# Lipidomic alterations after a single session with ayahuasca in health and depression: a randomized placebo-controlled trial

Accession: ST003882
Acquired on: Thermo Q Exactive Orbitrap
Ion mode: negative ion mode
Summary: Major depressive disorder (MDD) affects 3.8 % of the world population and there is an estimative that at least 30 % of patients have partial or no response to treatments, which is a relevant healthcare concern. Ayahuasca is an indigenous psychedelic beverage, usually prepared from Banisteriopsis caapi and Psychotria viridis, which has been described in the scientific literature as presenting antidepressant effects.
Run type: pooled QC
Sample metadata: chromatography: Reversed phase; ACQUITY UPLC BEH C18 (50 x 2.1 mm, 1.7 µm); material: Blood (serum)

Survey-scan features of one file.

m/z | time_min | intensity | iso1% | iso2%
303.145 | 0.07 | 9.3e4 | - | -
229.144 | 0.08 | 8.8e4 | - | -
591.142 | 0.09 | 1.3e5 | - | -
202.027 | 0.09 | 1.1e5 | - | -
426.053 | 0.09 | 1.0e5 | - | -
317.124 | 0.09 | 9.2e4 | - | -
187.025 | 0.09 | 8.9e4 | - | -
138.971 | 0.10 | 1.2e5 | - | -
143.035 | 0.10 | 1.1e5 | - | -
369.301 | 0.10 | 9.7e4 | - | -
125.991 | 0.10 | 9.2e4 | - | -
249.061 | 0.10 | 7.5e4 | - | -
577.126 | 0.12 | 2.6e5 | 42 | -
563.111 | 0.12 | 2.3e5 | - | -
579.535 | 0.12 | 1.8e5 | - | -
465.431 | 0.12 | 1.6e5 | - | -
549.095 | 0.12 | 1.6e5 | - | -
243.087 | 0.12 | 1.0e5 | - | -
377.003 | 0.12 | 9.4e4 | - | -
233.030 | 0.12 | 9.3e4 | - | -
277.056 | 0.12 | 7.3e4 | - | -
330.842 | 0.13 | 1.0e5 | - | -
272.922 | 0.13 | 8.9e4 | - | -
339.327 | 0.13 | 7.8e4 | - | -
253.914 | 0.13 | 7.6e4 | - | -
174.937 | 0.14 | 3.2e5 | - | -
191.020 | 0.14 | 3.0e5 | - | -
486.136 | 0.14 | 1.3e5 | - | -
271.925 | 0.14 | 1.2e5 | - | -
387.202 | 0.14 | 1.1e5 | - | -
155.108 | 0.14 | 8.9e4 | - | -
113.061 | 0.14 | 7.5e4 | - | -
207.051 | 0.14 | 7.4e4 | - | -
223.798 | 0.15 | 2.7e5 | - | -
214.833 | 0.15 | 2.5e5 | - | -
216.909 | 0.15 | 2.5e5 | - | -
418.908 | 0.15 | 2.2e5 | - | -
262.953 | 0.15 | 1.7e5 | - | -
252.924 | 0.15 | 1.7e5 | - | -
412.840 | 0.15 | 1.5e5 | - | -
225.796 | 0.15 | 1.4e5 | - | -
208.853 | 0.15 | 1.3e5 | - | -
312.731 | 0.15 | 1.1e5 | - | -
173.009 | 0.15 | 1.0e5 | - | -
254.911 | 0.15 | 9.7e4 | - | -
431.228 | 0.15 | 9.1e4 | - | -
197.044 | 0.15 | 8.5e4 | - | -
408.839 | 0.15 | 7.4e4 | - | -
504.857 | 0.17 | 1.6e5 | - | -
261.062 | 0.17 | 1.5e5 | - | -
255.124 | 0.17 | 8.4e4 | - | -
285.134 | 0.17 | 7.8e4 | - | -
334.864 | 0.18 | 1.1e5 | - | -
127.076 | 0.18 | 1.0e5 | - | -
241.181 | 0.18 | 9.8e4 | - | -
211.938 | 0.18 | 7.4e4 | - | -
311.296 | 0.19 | 1.2e5 | - | -
345.155 | 0.19 | 9.3e4 | - | -
116.080 | 0.19 | 9.1e4 | - | -
125.900 | 0.20 | 3.2e5 | - | -
212.835 | 0.20 | 2.6e5 | - | -
271.898 | 0.20 | 1.8e5 | - | -
364.877 | 0.20 | 7.8e4 | - | -
283.971 | 0.20 | 7.6e4 | - | -
286.899 | 0.21 | 1.7e5 | - | -
168.030 | 0.22 | 9.2e4 | - | -
410.817 | 0.22 | 8.0e4 | - | -
352.874 | 0.22 | 7.7e4 | - | -
273.883 | 0.24 | 1.9e5 | - | -
294.896 | 0.24 | 1.0e5 | - | -
173.118 | 0.24 | 9.7e4 | - | -
122.033 | 0.24 | 7.6e4 | - | -
195.906 | 0.25 | 4.2e5 | - | -
272.895 | 0.25 | 1.2e5 | - | -
147.946 | 0.25 | 1.2e5 | - | -
135.895 | 0.25 | 1.0e5 | - | -
532.888 | 0.25 | 9.6e4 | - | -
410.836 | 0.25 | 7.6e4 | - | -
425.856 | 0.26 | 2.2e5 | - | -
172.965 | 0.26 | 1.3e5 | - | -
369.882 | 0.26 | 1.2e5 | - | -
233.019 | 0.26 | 8.7e4 | - | -
141.020 | 0.26 | 8.1e4 | - | -
351.860 | 0.26 | 7.5e4 | - | -
522.840 | 0.27 | 3.1e5 | - | -
196.902 | 0.27 | 2.4e5 | - | -
370.923 | 0.27 | 1.2e5 | - | -
504.831 | 0.27 | 1.1e5 | - | -
235.928 | 0.27 | 8.9e4 | - | -
235.046 | 0.27 | 8.6e4 | - | -
136.892 | 0.28 | 2.3e5 | - | -
192.911 | 0.28 | 1.9e5 | - | -
172.950 | 0.28 | 1.1e5 | - | -
470.828 | 0.28 | 1.1e5 | - | -
203.093 | 0.28 | 8.9e4 | - | -
315.181 | 0.28 | 8.8e4 | - | -
223.028 | 0.28 | 8.5e4 | - | -
572.805 | 0.30 | 2.2e5 | - | -
250.935 | 0.30 | 1.0e5 | - | -
216.830 | 0.30 | 9.8e4 | - | -
389.181 | 0.30 | 7.3e4 | - | -
521.843 | 0.31 | 1.7e5 | - | -
414.821 | 0.31 | 1.2e5 | - | -
178.095 | 0.31 | 9.7e4 | - | -
253.978 | 0.31 | 9.2e4 | - | -
117.929 | 0.32 | 1.1e5 | - | -
632.771 | 0.32 | 8.7e4 | - | -
254.949 | 0.32 | 8.1e4 | - | -
426.853 | 0.33 | 4.2e5 | - | -
125.900 | 0.33 | 2.6e5 | - | -
237.950 | 0.33 | 2.4e5 | - | -
350.860 | 0.33 | 2.3e5 | - | -
316.886 | 0.33 | 1.1e5 | - | -
247.082 | 0.33 | 9.7e4 | - | -
388.879 | 0.33 | 8.6e4 | - | -
358.952 | 0.35 | 3.5e5 | - | -
502.833 | 0.35 | 2.1e5 | - | -
114.936 | 0.35 | 1.6e5 | - | -
523.840 | 0.35 | 1.0e5 | - | -
504.858 | 0.35 | 9.7e4 | - | -
417.322 | 0.35 | 8.2e4 | - | -
490.851 | 0.36 | 3.7e5 | - | -
113.061 | 0.36 | 9.1e4 | - | -
472.842 | 0.36 | 9.1e4 | - | -
213.113 | 0.36 | 9.0e4 | - | -
551.768 | 0.37 | 2.3e5 | - | -
329.958 | 0.37 | 2.1e5 | - | -
408.933 | 0.37 | 1.9e5 | - | -
360.948 | 0.37 | 1.8e5 | - | -
512.838 | 0.37 | 1.7e5 | - | -
574.802 | 0.37 | 1.3e5 | - | -
436.858 | 0.37 | 9.4e4 | - | -
175.954 | 0.37 | 8.6e4 | - | -
357.007 | 0.37 | 8.0e4 | - | -
553.766 | 0.37 | 7.6e4 | - | -
413.873 | 0.38 | 2.7e5 | - | -
598.821 | 0.38 | 1.6e5 | - | -
413.824 | 0.38 | 1.6e5 | - | -
239.096 | 0.38 | 9.7e4 | - | -
484.913 | 0.38 | 9.4e4 | - | -
387.203 | 0.38 | 7.7e4 | - | -
492.848 | 0.39 | 1.9e5 | - | -
600.818 | 0.39 | 1.1e5 | - | -
312.906 | 0.39 | 1.0e5 | 73 | -
259.155 | 0.39 | 9.1e4 | - | -
472.882 | 0.39 | 8.5e4 | - | -
467.286 | 0.39 | 7.7e4 | - | -
236.953 | 0.40 | 3.5e5 | - | -
550.860 | 0.40 | 1.7e5 | - | -
808.646 | 0.40 | 1.1e5 | - | -
216.008 | 0.40 | 1.0e5 | - | -
611.789 | 0.40 | 8.3e4 | - | -
509.812 | 0.42 | 3.9e5 | - | -
406.936 | 0.42 | 3.5e5 | - | -
510.810 | 0.42 | 3.0e5 | - | -
519.240 | 0.42 | 2.1e5 | - | -
298.966 | 0.42 | 9.9e4 | - | -
271.228 | 0.42 | 9.7e4 | - | -
433.832 | 0.42 | 9.1e4 | - | -
689.712 | 0.43 | 9.9e4 | - | -
296.920 | 0.43 | 9.5e4 | - | -
159.030 | 0.43 | 9.0e4 | - | -
332.953 | 0.43 | 8.4e4 | - | -
125.900 | 0.44 | 2.1e5 | - | -
359.951 | 0.44 | 7.2e4 | - | -
315.935 | 0.45 | 1.5e5 | - | -
316.925 | 0.46 | 1.2e5 | - | -
378.940 | 0.46 | 1.2e5 | - | -
353.857 | 0.46 | 1.2e5 | - | -
690.711 | 0.46 | 1.1e5 | - | -
297.917 | 0.46 | 9.1e4 | - | -
392.851 | 0.46 | 8.6e4 | - | -
147.946 | 0.46 | 7.3e4 | - | -
375.894 | 0.48 | 2.4e5 | - | -
630.744 | 0.48 | 2.1e5 | - | -
552.766 | 0.48 | 2.0e5 | - | -
394.863 | 0.48 | 1.6e5 | - | -
766.690 | 0.48 | 1.5e5 | - | -
568.828 | 0.48 | 1.4e5 | - | -
172.966 | 0.48 | 1.2e5 | - | -
567.225 | 0.48 | 1.1e5 | - | -
276.968 | 0.48 | 9.9e4 | - | -
886.623 | 0.48 | 9.0e4 | - | -
299.150 | 0.48 | 8.5e4 | - | -
570.826 | 0.48 | 8.1e4 | - | -
175.025 | 0.48 | 7.9e4 | - | -
241.057 | 0.48 | 7.7e4 | - | -
451.875 | 0.49 | 2.9e5 | 45 | 32
625.840 | 0.49 | 1.7e5 | - | -
382.029 | 0.49 | 1.1e5 | - | -
549.860 | 0.49 | 9.5e4 | - | -
118.041 | 0.49 | 7.4e4 | - | -
171.020 | 0.50 | 9.2e4 | - | -
511.809 | 0.50 | 9.0e4 | - | -
143.035 | 0.50 | 7.4e4 | - | -
182.950 | 0.50 | 7.3e4 | - | -
259.155 | 0.50 | 7.3e4 | - | -
688.713 | 0.51 | 2.1e5 | - | -
490.801 | 0.51 | 2.0e5 | 32 | -
629.745 | 0.51 | 2.0e5 | - | -
218.963 | 0.51 | 1.1e5 | - | -
219.087 | 0.51 | 7.1e4 | - | -
547.863 | 0.53 | 3.6e5 | 30 | -
470.885 | 0.53 | 2.7e5 | - | -
190.895 | 0.53 | 2.6e5 | - | -
376.944 | 0.53 | 2.3e5 | - | -
471.882 | 0.53 | 2.0e5 | - | -
610.789 | 0.53 | 1.9e5 | - | -
230.935 | 0.53 | 1.9e5 | - | -
573.805 | 0.53 | 9.5e4 | - | -
187.134 | 0.53 | 9.0e4 | - | -
767.690 | 0.53 | 8.1e4 | - | -
377.004 | 0.53 | 7.9e4 | - | -
188.897 | 0.54 | 3.5e5 | - | -
433.955 | 0.54 | 2.5e5 | - | -
356.977 | 0.54 | 1.5e5 | - | -
592.815 | 0.54 | 7.3e4 | - | -
116.080 | 0.55 | 8.0e4 | - | -
237.957 | 0.55 | 7.3e4 | - | -
301.129 | 0.55 | 7.2e4 | - | -
458.010 | 0.56 | 1.7e5 | - | -
172.950 | 0.56 | 1.3e5 | - | -
529.852 | 0.56 | 1.1e5 | - | -
127.076 | 0.56 | 8.4e4 | - | -
470.261 | 0.56 | 7.4e4 | - | -
543.284 | 0.56 | 7.4e4 | - | -
125.900 | 0.57 | 1.9e5 | - | -
494.828 | 0.57 | 1.5e5 | - | -
489.247 | 0.57 | 1.1e5 | - | -
175.097 | 0.57 | 9.0e4 | - | -
213.077 | 0.57 | 7.4e4 | - | -
278.001 | 0.59 | 4.6e5 | - | -
307.993 | 0.59 | 3.6e5 | - | -
385.970 | 0.59 | 2.1e5 | - | -
710.749 | 0.59 | 7.8e4 | - | -
469.284 | 0.60 | 4.3e5 | - | -
130.992 | 0.60 | 3.2e5 | - | -
452.072 | 0.60 | 1.5e5 | - | -
239.096 | 0.60 | 1.1e5 | - | -
314.873 | 0.60 | 9.7e4 | - | -
434.954 | 0.60 | 7.3e4 | - | -
357.974 | 0.61 | 9.5e4 | - | -
175.954 | 0.62 | 8.1e4 | - | -
379.055 | 0.62 | 7.5e4 | - | -
546.259 | 0.63 | 2.3e5 | 37 | -
470.281 | 0.63 | 1.2e5 | - | -
530.049 | 0.63 | 1.1e5 | - | -
194.940 | 0.63 | 8.7e4 | - | -
352.929 | 0.63 | 7.2e4 | - | -
474.854 | 0.65 | 1.5e5 | - | -
396.876 | 0.65 | 8.8e4 | - | -
254.907 | 0.65 | 8.1e4 | - | -
146.960 | 0.65 | 7.8e4 | - | -
142.012 | 0.65 | 7.3e4 | - | -
172.950 | 0.66 | 1.2e5 | - | -
376.891 | 0.66 | 1.0e5 | - | -
314.982 | 0.66 | 7.7e4 | - | -
176.983 | 0.66 | 7.7e4 | - | -
534.820 | 0.66 | 7.5e4 | - | -
148.970 | 0.67 | 1.7e5 | - | -
157.006 | 0.67 | 1.4e5 | - | -
224.062 | 0.67 | 1.3e5 | - | -
617.737 | 0.67 | 1.2e5 | - | -
332.884 | 0.67 | 1.2e5 | - | -
238.077 | 0.67 | 1.2e5 | - | -
654.808 | 0.67 | 1.0e5 | - | -
556.856 | 0.67 | 9.1e4 | - | -
144.028 | 0.68 | 7.3e4 | - | -
414.887 | 0.70 | 2.6e5 | 22 | -
147.963 | 0.70 | 1.0e5 | - | -
396.931 | 0.71 | 2.9e5 | 19 | -
125.043 | 0.71 | 1.1e5 | - | -
181.009 | 0.71 | 7.8e4 | - | -
141.011 | 0.72 | 2.6e5 | - | -
241.181 | 0.72 | 7.5e4 | - | -
444.863 | 0.73 | 3.5e5 | - | -
290.883 | 0.73 | 1.4e5 | - | -
327.254 | 0.73 | 7.9e4 | - | -
126.905 | 0.74 | 4.6e5 | - | -
194.906 | 0.74 | 4.2e5 | - | -
252.884 | 0.74 | 4.1e5 | - | -
136.863 | 0.74 | 3.7e5 | - | -
245.049 | 0.74 | 3.6e5 | - | -
133.992 | 0.74 | 3.4e5 | - | -
165.005 | 0.74 | 3.3e5 | - | -
181.000 | 0.74 | 3.3e5 | - | -
135.895 | 0.74 | 3.1e5 | - | -
132.954 | 0.74 | 2.9e5 | - | -
425.053 | 0.74 | 2.7e5 | - | -
171.831 | 0.74 | 2.4e5 | - | -
281.974 | 0.74 | 2.0e5 | - | -
202.997 | 0.74 | 2.0e5 | - | -
133.014 | 0.74 | 2.0e5 | - | -
140.986 | 0.74 | 1.9e5 | - | -
251.981 | 0.74 | 1.9e5 | - | -
115.004 | 0.74 | 1.5e5 | - | -
194.955 | 0.74 | 1.5e5 | - | -
427.050 | 0.74 | 1.4e5 | - | -
279.918 | 0.74 | 1.3e5 | - | -
357.007 | 0.74 | 1.2e5 | - | -
141.003 | 0.74 | 1.2e5 | - | -
503.030 | 0.74 | 1.2e5 | - | -
297.170 | 0.74 | 1.1e5 | - | -
227.129 | 0.74 | 1.1e5 | - | -
257.103 | 0.74 | 1.1e5 | - | -
230.013 | 0.74 | 1.1e5 | - | -
301.166 | 0.74 | 9.6e4 | - | -
274.897 | 0.74 | 8.9e4 | - | -
167.837 | 0.76 | 4.5e5 | - | -
266.804 | 0.76 | 3.8e5 | - | -
152.884 | 0.76 | 3.7e5 | - | -
270.798 | 0.76 | 3.7e5 | - | -
150.887 | 0.76 | 3.6e5 | - | -
176.901 | 0.76 | 3.3e5 | - | -
201.113 | 0.76 | 3.3e5 | - | -
236.856 | 0.76 | 2.8e5 | - | -
294.815 | 0.76 | 2.7e5 | - | -
189.040 | 0.76 | 2.6e5 | - | -
156.916 | 0.76 | 2.4e5 | - | -
257.819 | 0.76 | 2.3e5 | - | -
239.092 | 0.76 | 2.1e5 | - | -
245.103 | 0.76 | 2.0e5 | - | -
326.759 | 0.76 | 1.9e5 | - | -
352.774 | 0.76 | 1.9e5 | - | -
328.756 | 0.76 | 1.7e5 | - | -
191.056 | 0.76 | 1.7e5 | - | -
217.108 | 0.76 | 1.7e5 | - | -
217.072 | 0.76 | 1.3e5 | - | -
260.873 | 0.76 | 1.2e5 | - | -
243.160 | 0.76 | 1.2e5 | - | -
301.129 | 0.76 | 1.2e5 | - | -
203.056 | 0.76 | 1.2e5 | - | -
350.776 | 0.76 | 1.2e5 | - | -
189.077 | 0.76 | 1.2e5 | - | -
229.108 | 0.76 | 1.1e5 | - | -
273.098 | 0.76 | 1.1e5 | - | -
444.673 | 0.76 | 1.1e5 | - | -
245.066 | 0.76 | 1.1e5 | - | -
227.092 | 0.76 | 1.1e5 | - | -
354.771 | 0.76 | 1.0e5 | - | -
285.207 | 0.76 | 9.9e4 | - | -
331.176 | 0.76 | 9.6e4 | - | -
345.155 | 0.76 | 9.4e4 | - | -
258.904 | 0.76 | 9.4e4 | - | -
159.030 | 0.76 | 8.8e4 | - | -
257.176 | 0.76 | 7.5e4 | - | -
178.963 | 0.77 | 3.9e5 | - | -
192.959 | 0.77 | 3.8e5 | - | -
141.011 | 0.77 | 3.6e5 | - | -
259.028 | 0.77 | 3.4e5 | - | -
165.019 | 0.77 | 3.1e5 | - | -
147.030 | 0.77 | 2.9e5 | - | -
255.087 | 0.77 | 2.6e5 | - | -
131.035 | 0.77 | 2.2e5 | - | -
178.051 | 0.77 | 2.2e5 | - | -
215.092 | 0.77 | 2.1e5 | - | -
231.087 | 0.77 | 2.1e5 | - | -
292.818 | 0.77 | 2.0e5 | - | -
198.975 | 0.77 | 1.8e5 | - | -
243.087 | 0.77 | 1.6e5 | - | -
125.900 | 0.77 | 1.6e5 | - | -
137.892 | 0.77 | 1.6e5 | - | -
141.008 | 0.77 | 1.3e5 | - | -
397.205 | 0.77 | 1.2e5 | - | -
216.909 | 0.77 | 1.0e5 | - | -
219.087 | 0.77 | 1.0e5 | - | -
241.072 | 0.77 | 9.7e4 | - | -
259.082 | 0.77 | 9.0e4 | - | -
412.874 | 0.78 | 4.5e5 | - | -
444.863 | 0.78 | 4.2e5 | - | -
182.032 | 0.78 | 3.8e5 | - | -
369.174 | 0.78 | 3.0e5 | - | -
414.871 | 0.78 | 2.8e5 | - | -
295.920 | 0.78 | 2.4e5 | - | -
269.901 | 0.78 | 1.8e5 | - | -
368.882 | 0.78 | 1.8e5 | - | -
230.916 | 0.78 | 1.6e5 | - | -
350.850 | 0.78 | 1.3e5 | - | -
372.886 | 0.78 | 1.2e5 | - | -
362.982 | 0.78 | 1.1e5 | - | -
490.851 | 0.78 | 1.1e5 | - | -
445.207 | 0.78 | 1.0e5 | - | -
312.920 | 0.78 | 9.4e4 | - | -
400.998 | 0.78 | 9.4e4 | - | -
269.140 | 0.78 | 9.0e4 | - | -
241.144 | 0.78 | 8.8e4 | - | -
211.097 | 0.78 | 8.8e4 | - | -
273.134 | 0.78 | 8.7e4 | - | -
139.076 | 0.78 | 8.4e4 | - | -
223.028 | 0.78 | 7.9e4 | - | -
424.856 | 0.79 | 3.6e5 | - | -
315.145 | 0.79 | 2.5e5 | - | -
267.124 | 0.79 | 1.4e5 | - | -
371.170 | 0.79 | 9.4e4 | - | -
181.051 | 0.79 | 9.0e4 | - | -
213.013 | 0.81 | 2.3e5 | - | -
140.913 | 0.81 | 2.0e5 | - | -
142.910 | 0.81 | 1.4e5 | - | -
146.959 | 0.81 | 1.0e5 | - | -
103.040 | 0.81 | 8.0e4 | - | -
